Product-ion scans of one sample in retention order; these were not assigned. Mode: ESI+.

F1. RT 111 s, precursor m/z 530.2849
• 120.9654 6.5
• 164.0077 7.0
• 358.3091 3.7
• 367.2861 16.7
• 389.3048 100.0
• 441.2324 4.3
• 441.2509 2.2
• 473.1259 4.5
• 474.1276 20.5
• 484.2809 2.1
• 487.2466 27.0
• 512.3156 9.9

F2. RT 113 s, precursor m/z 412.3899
• 59.0635 26.1
• 59.0735 4.3
• 88.1136 2.8
• 412.3873 100.0

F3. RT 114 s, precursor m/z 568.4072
• 184.0728 10.6
• 492.3445 5.8
• 510.3561 100.0
• 568.4055 19.1

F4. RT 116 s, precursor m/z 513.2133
• 184.0725 2.2
• 457.1520 100.0
• 513.2150 44.2

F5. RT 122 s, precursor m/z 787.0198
• 473.2665 24.6
• 510.3546 5.6
• 532.3375 100.0
• 533.3416 5.6
• 787.0126 31.6

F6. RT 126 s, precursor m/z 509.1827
• 215.1428 2.9
• 223.0515 11.8
• 321.0280 2.8
• 335.1760 3.0
• 367.2914 4.3
• 368.2870 13.1
• 380.0996 3.1
• 397.0548 5.2
• 435.1595 2.7
• 436.1748 3.5
• 448.2304 4.2
• 453.1217 25.8
• 492.2311 6.0
• 509.1812 100.0

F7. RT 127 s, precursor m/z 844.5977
• 314.3426 100.0
• 659.6024 7.0
• 844.5933 23.5

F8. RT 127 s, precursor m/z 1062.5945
• 473.2621 9.7
• 532.3383 100.0
• 553.2546 5.2
• 553.2751 4.2
• 554.2461 3.0
• 554.2714 13.0
• 574.3254 3.6
• 576.3414 2.3

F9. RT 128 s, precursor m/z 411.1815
• 59.0618 3.1
• 105.0661 1.7
• 105.0780 2.3
• 133.0667 50.1
• 135.0775 2.6
• 243.1049 2.7
• 261.1137 2.7
• 277.1117 4.7
• 295.2405 2.0
• 296.1842 2.9
• 304.7026 5.4
• 369.1303 3.3
• 371.2309 5.5
• 411.1794 100.0

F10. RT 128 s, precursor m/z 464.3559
• 88.1138 2.4
• 155.0099 2.8
• 171.1385 3.3
• 173.0194 3.3
• 292.2993 100.0
• 310.3097 63.6
• 390.2772 15.0
• 421.2728 2.0
• 446.3011 63.7
• 462.8380 3.5

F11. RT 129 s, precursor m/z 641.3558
• 111.0908 100.0
• 119.0845 4.8
• 153.1370 3.4
• 263.1258 7.1
• 531.2932 7.6
• 581.2299 13.2

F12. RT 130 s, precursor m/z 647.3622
• 116.0876 8.9
• 116.1434 18.2
• 117.1048 25.5
• 159.1148 7.0
• 259.1639 11.1
• 415.0476 8.4
• 517.2161 3.1
• 531.0908 9.6
• 531.1224 51.9
• 531.1486 6.4
• 531.2869 9.6
• 553.2415 3.3
• 587.1810 100.0
• 587.2141 18.4

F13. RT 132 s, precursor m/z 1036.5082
• 119.0851 5.1
• 263.1267 2.4
• 307.1139 3.2
• 397.2073 7.1
• 411.1747 4.2
• 489.2183 4.2
• 506.2531 2.7
• 506.3608 2.4
• 531.2733 100.0
• 532.2721 5.4
• 533.2808 3.0
• 547.2829 2.1
• 548.2994 52.9
• 1036.5079 55.5

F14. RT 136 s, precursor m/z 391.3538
• 57.0727 2.0
• 59.0630 39.6
• 71.0864 3.6
• 113.1342 3.0
• 121.0286 2.7
• 149.0237 100.0
• 167.0332 12.2
• 261.1524 5.8
• 279.1542 6.6
• 391.3520 84.8

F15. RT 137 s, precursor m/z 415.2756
• 119.0869 9.4
• 295.1951 100.0
• 313.2068 2.3
• 355.2148 20.4
• 355.2503 5.0
• 415.2816 35.0

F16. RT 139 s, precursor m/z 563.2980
• 59.0629 8.3
• 104.1106 10.0
• 285.1655 10.4
• 301.2112 17.9
• 311.1530 10.9
• 503.2487 32.3
• 503.2729 28.9
• 504.2564 100.0
• 546.3060 19.3
• 546.3248 21.7

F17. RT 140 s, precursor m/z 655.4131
• 125.1060 4.4
• 279.2259 2.0
• 301.1441 20.5
• 301.2116 9.5
• 377.1886 2.1
• 377.2692 8.3
• 377.2917 2.1
• 431.1465 2.2
• 573.4050 1.8
• 595.5140 4.7
• 637.3029 11.4
• 637.3417 2.3
• 638.3046 1.9
• 655.4133 100.0

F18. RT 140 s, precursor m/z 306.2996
• 57.0744 3.8
• 71.0886 3.1
• 89.0609 39.2
• 107.0720 100.0
• 219.1848 2.2
• 229.1498 3.0
• 289.2018 3.1
• 289.2756 83.9
• 306.3035 38.5

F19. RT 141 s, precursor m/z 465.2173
• 220.1243 24.1
• 223.1527 10.5
• 235.1487 84.3
• 237.1653 20.1
• 281.1096 12.3
• 292.2968 6.1
• 293.3035 20.1
• 299.1215 8.0
• 311.3171 17.2
• 313.1388 10.2
• 331.1452 100.0
• 345.2225 8.2
• 447.3170 12.5
• 465.2240 20.6

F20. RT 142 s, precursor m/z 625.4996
• 59.0628 2.2
• 301.1429 1.7
• 347.2626 1.1
• 440.3273 0.7
• 524.3768 10.1
• 527.3843 1.1
• 565.2451 1.1
• 565.3273 1.5
• 581.3566 1.6
• 623.3175 0.8
• 625.4982 100.0

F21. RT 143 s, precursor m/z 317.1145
• 98.9774 1.0
• 133.0668 1.7
• 256.9649 6.4
• 257.2682 18.5
• 300.2741 6.9
• 317.1135 100.0

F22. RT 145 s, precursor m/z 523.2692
• 59.0632 7.8
• 133.0937 0.8
• 184.0733 1.7
• 235.1466 1.3
• 323.0299 0.5
• 331.1444 2.3
• 380.0978 0.8
• 403.2126 9.0
• 404.2209 0.6
• 463.1455 2.4
• 463.2192 1.5
• 463.2455 0.8
• 463.2950 1.0
• 523.2712 100.0

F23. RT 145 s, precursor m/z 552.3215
• 88.1125 14.2
• 184.0697 1.2
• 186.0759 1.2
• 239.1635 1.0
• 331.1354 2.1
• 455.1345 7.3
• 494.2502 2.1
• 511.1925 7.2
• 534.2933 1.5
• 535.2431 3.1
• 535.2847 3.4
• 535.3045 6.3
• 546.6853 1.1
• 552.3242 100.0

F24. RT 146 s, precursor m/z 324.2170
• 119.0831 10.9
• 133.1012 23.1
• 149.0125 18.3
• 149.0214 100.0
• 205.0833 89.7
• 279.1538 78.9
• 279.1719 87.9
• 289.1502 25.6
• 289.2588 42.6
• 307.2719 35.1

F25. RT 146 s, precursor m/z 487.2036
• 209.0835 1.8
• 219.0534 10.7
• 224.0501 1.4
• 235.1092 1.9
• 353.1223 1.2
• 353.1360 1.4
• 444.2456 5.2
• 487.2010 100.0

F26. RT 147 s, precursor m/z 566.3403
• 184.0743 10.2
• 219.1720 14.5
• 311.2373 13.3
• 359.2822 9.5
• 425.3135 16.1
• 425.3358 16.7
• 435.3061 10.5
• 436.3068 53.5
• 436.3248 12.9
• 455.1340 64.5
• 525.2170 100.0
• 548.3538 26.9
• 549.2799 7.9
• 566.3477 87.5

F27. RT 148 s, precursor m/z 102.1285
• 60.0474 100.0
• 60.0843 21.7
• 74.1008 2.1
• 84.0819 3.1
• 102.1292 99.2

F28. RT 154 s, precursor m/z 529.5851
• 113.0953 42.2
• 133.0690 45.7
• 159.1213 100.0
• 409.2755 40.1
• 415.1357 40.4

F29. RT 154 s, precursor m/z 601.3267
• 71.0635 26.2
• 71.0892 1.2
• 184.0708 2.6
• 472.3055 8.2
• 601.3302 100.0

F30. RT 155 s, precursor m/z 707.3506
• 71.0631 15.6
• 184.0708 5.1
• 637.3041 6.9
• 656.8082 4.3
• 659.2943 16.3
• 707.3586 100.0

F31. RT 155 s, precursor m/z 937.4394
• 301.1407 34.5
• 583.3754 2.8
• 583.4072 2.6
• 637.2964 3.7
• 638.3038 3.1
• 654.3248 2.3
• 659.2864 100.0
• 937.4362 90.7

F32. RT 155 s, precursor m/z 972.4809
• 525.1786 2.7
• 581.2415 15.5
• 637.3034 100.0
• 638.3036 5.9
• 654.3306 29.4
• 972.4774 24.9

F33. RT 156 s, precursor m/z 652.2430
• 184.0614 3.3
• 184.0748 6.6
• 281.0968 2.1
• 579.2234 35.3
• 581.2398 5.9
• 635.2738 100.0
• 635.3036 90.8
• 637.3023 13.9
• 637.3159 9.3

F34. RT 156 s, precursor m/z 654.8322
• 337.0229 6.3
• 393.0859 5.5
• 469.1174 3.4
• 525.1786 18.1
• 581.2405 59.7
• 582.2455 9.2
• 637.3035 100.0
• 638.3085 32.8

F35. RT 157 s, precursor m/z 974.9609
• 525.1854 3.1
• 581.2418 17.5
• 582.2452 2.8
• 637.3039 100.0
• 638.3103 11.7
• 639.3136 5.6
• 640.3165 2.2
• 654.3276 23.1
• 655.3196 2.1
• 659.2853 71.4
• 660.2767 2.2
• 966.4453 4.0
• 974.9520 71.9

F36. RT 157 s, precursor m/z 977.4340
• 637.3015 2.8
• 659.2866 100.0
• 660.2914 2.8
• 977.4335 97.6

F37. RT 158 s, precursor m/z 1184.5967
• 119.0852 2.7
• 397.2003 5.0
• 411.1800 2.8
• 531.2729 100.0
• 548.2993 13.0
• 637.3027 6.7
• 654.3318 2.1
• 1184.5939 46.8

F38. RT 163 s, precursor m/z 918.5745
• 282.2822 3.1
• 525.1833 2.9
• 581.2422 24.9
• 637.3021 100.0
• 918.5790 71.8

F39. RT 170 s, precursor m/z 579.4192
• 301.1413 100.0
• 519.2420 2.2
• 519.2672 2.6
• 570.9071 2.9
• 579.4260 10.7

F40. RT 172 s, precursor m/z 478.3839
• 88.1126 64.0
• 102.1273 2.0
• 142.0995 2.4
• 167.9924 4.0
• 281.0637 5.2
• 392.2444 2.3
• 396.2478 1.5
• 436.1773 2.8
• 437.1844 1.6
• 443.3301 5.1
• 460.2343 3.3
• 461.2704 1.7
• 461.2925 3.3
• 478.3873 100.0

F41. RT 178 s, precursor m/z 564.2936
• 309.2656 15.4
• 309.2818 44.0
• 367.2903 11.4
• 399.3219 11.9
• 443.2157 94.9
• 443.2422 19.2
• 461.2253 17.9
• 504.2638 87.8
• 504.2852 55.3
• 546.9161 8.4
• 547.2978 8.4
• 547.3206 23.2
• 547.4171 52.1
• 564.2981 100.0

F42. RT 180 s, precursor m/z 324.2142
• 57.0790 1.3
• 72.0833 5.9
• 87.0464 6.5
• 113.0560 7.4
• 149.0224 60.5
• 205.0907 41.1
• 223.1049 7.8
• 279.1608 54.6
• 289.1584 11.8
• 307.2674 24.4
• 324.2145 100.0

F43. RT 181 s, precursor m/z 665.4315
• 119.0847 6.6
• 291.2342 7.7
• 593.8361 7.3
• 593.8602 14.6
• 609.2390 9.9
• 656.9180 100.0
• 657.4199 23.1
• 665.4257 76.7

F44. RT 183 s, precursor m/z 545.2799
• 165.0319 2.8
• 183.0408 11.3
• 229.0020 22.9
• 379.1059 10.5
• 435.1667 100.0
• 545.2753 50.7

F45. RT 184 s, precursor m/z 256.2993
• 57.0749 2.2
• 71.0886 2.0
• 84.0854 3.1
• 85.0386 2.7
• 91.0499 1.8
• 105.0365 4.5
• 127.0883 6.7
• 154.9746 2.4
• 154.9850 2.3
• 155.0771 3.0
• 163.0790 20.4
• 239.1338 13.9
• 239.1513 9.4
• 256.2991 100.0

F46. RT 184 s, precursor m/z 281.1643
• 94.0404 3.7
• 121.0292 5.1
• 122.0314 2.9
• 123.0334 3.5
• 149.0226 61.7
• 150.0265 93.5
• 151.0281 100.0
• 198.0909 3.4
• 205.0842 5.6
• 206.0877 11.5
• 207.0898 23.5
• 281.1647 28.7

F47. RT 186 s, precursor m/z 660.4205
• 88.1146 19.5
• 129.1025 1.8
• 301.1452 8.3
• 302.1441 11.1
• 369.2216 12.3
• 382.2980 18.8
• 600.2250 15.7
• 600.2889 3.9
• 625.4749 18.0
• 643.4438 8.1
• 660.4283 100.0

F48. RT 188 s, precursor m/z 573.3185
• 119.0858 8.3
• 133.0992 5.8
• 161.1317 27.2
• 175.1111 1.9
• 263.1340 1.7
• 299.1543 3.6
• 397.2007 4.0
• 406.2588 2.1
• 411.1782 2.1
• 426.3254 2.3
• 513.2563 3.8
• 537.2638 1.5
• 556.3123 5.9
• 573.3170 100.0

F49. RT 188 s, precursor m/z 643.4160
• 165.0861 2.3
• 219.1790 4.0
• 247.1931 2.1
• 291.2378 3.7
• 365.1441 4.3
• 523.3800 2.6
• 566.3859 3.2
• 571.8323 2.8
• 583.0809 3.3
• 626.2874 2.3
• 626.3694 4.5
• 626.5029 2.8
• 634.9012 50.1
• 643.4127 100.0

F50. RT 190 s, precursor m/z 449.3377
• 59.0628 34.3
• 104.9909 9.2
• 307.2435 4.1
• 315.2245 5.2
• 315.2419 2.4
• 366.2092 2.3
• 367.2824 100.0
• 369.8593 2.3
• 389.2570 24.0
• 393.0733 2.7
• 408.3246 6.6
• 431.3475 3.1
• 432.3266 2.5
• 449.3371 87.2

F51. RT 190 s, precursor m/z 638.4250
• 59.0633 10.7
• 525.1826 0.9
• 526.2020 3.5
• 582.2457 7.1
• 621.3215 5.8
• 638.4268 100.0

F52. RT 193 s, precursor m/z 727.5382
• 309.2111 10.8
• 323.2275 3.3
• 383.2473 5.1
• 443.2654 21.0
• 607.4963 4.6
• 667.5195 100.0
• 727.5400 13.9

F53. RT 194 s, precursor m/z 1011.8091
• 309.2095 5.1
• 383.2478 1.8
• 401.2513 1.7
• 635.4906 2.0
• 653.5026 2.7
• 667.5182 84.5
• 727.5364 10.2
• 1011.8096 100.0

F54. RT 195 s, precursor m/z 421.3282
• 59.0630 15.1
• 135.1171 0.9
• 231.0244 1.2
• 309.2127 6.5
• 314.0000 2.9
• 337.1940 3.0
• 338.2032 7.9
• 339.1874 3.8
• 339.2056 14.2
• 380.2300 5.6
• 403.3149 1.6
• 403.3418 2.5
• 404.3643 3.3
• 421.3271 100.0

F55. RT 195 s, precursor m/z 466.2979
• 183.0404 14.0
• 323.2227 64.1
• 324.2297 100.0
• 365.2621 24.7
• 384.2544 22.8
• 393.0658 12.8
• 405.2303 26.0
• 406.2315 53.6
• 406.2478 11.7
• 413.2596 10.5
• 431.2669 91.4
• 448.3195 19.2
• 449.3724 15.1
• 449.3815 13.7

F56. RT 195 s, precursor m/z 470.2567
• 113.0526 3.0
• 133.0912 3.2
• 247.1402 19.0
• 309.2592 6.5
• 351.1143 5.2
• 410.2595 11.3
• 417.3571 5.7
• 429.3348 7.7
• 435.3954 9.7
• 453.2230 5.9
• 453.3027 4.0
• 453.3526 11.9
• 453.4034 5.9
• 470.2503 100.0

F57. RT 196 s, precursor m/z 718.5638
• 184.0734 13.4
• 330.2503 10.3
• 602.3436 27.7
• 603.5140 45.1
• 603.5380 62.4
• 603.5612 6.9
• 718.5553 100.0

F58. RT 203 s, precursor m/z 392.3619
• 57.0727 2.2
• 71.0875 4.1
• 113.1335 2.3
• 149.0237 100.0
• 150.0267 53.8
• 163.0755 4.8
• 167.0344 13.3
• 168.0368 6.3
• 256.2650 9.4
• 262.1503 2.8
• 279.1602 4.7
• 280.1633 9.4

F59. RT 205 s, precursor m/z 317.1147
• 88.1131 2.0
• 98.9728 1.4
• 98.9813 1.4
• 149.0879 3.5
• 163.1453 3.6
• 233.1872 7.0
• 256.9657 9.1
• 317.1141 100.0

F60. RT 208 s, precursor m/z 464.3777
• 74.0983 100.0
• 86.1019 10.4
• 124.9962 31.4
• 382.3045 6.3
• 423.3219 48.7
• 429.3370 13.3
• 446.3434 10.1
• 447.1698 3.4
• 447.3400 10.2

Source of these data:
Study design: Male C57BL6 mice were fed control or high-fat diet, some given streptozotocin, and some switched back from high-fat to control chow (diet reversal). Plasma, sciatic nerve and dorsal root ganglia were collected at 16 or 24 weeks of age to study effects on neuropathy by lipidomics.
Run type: pooled QC
Study: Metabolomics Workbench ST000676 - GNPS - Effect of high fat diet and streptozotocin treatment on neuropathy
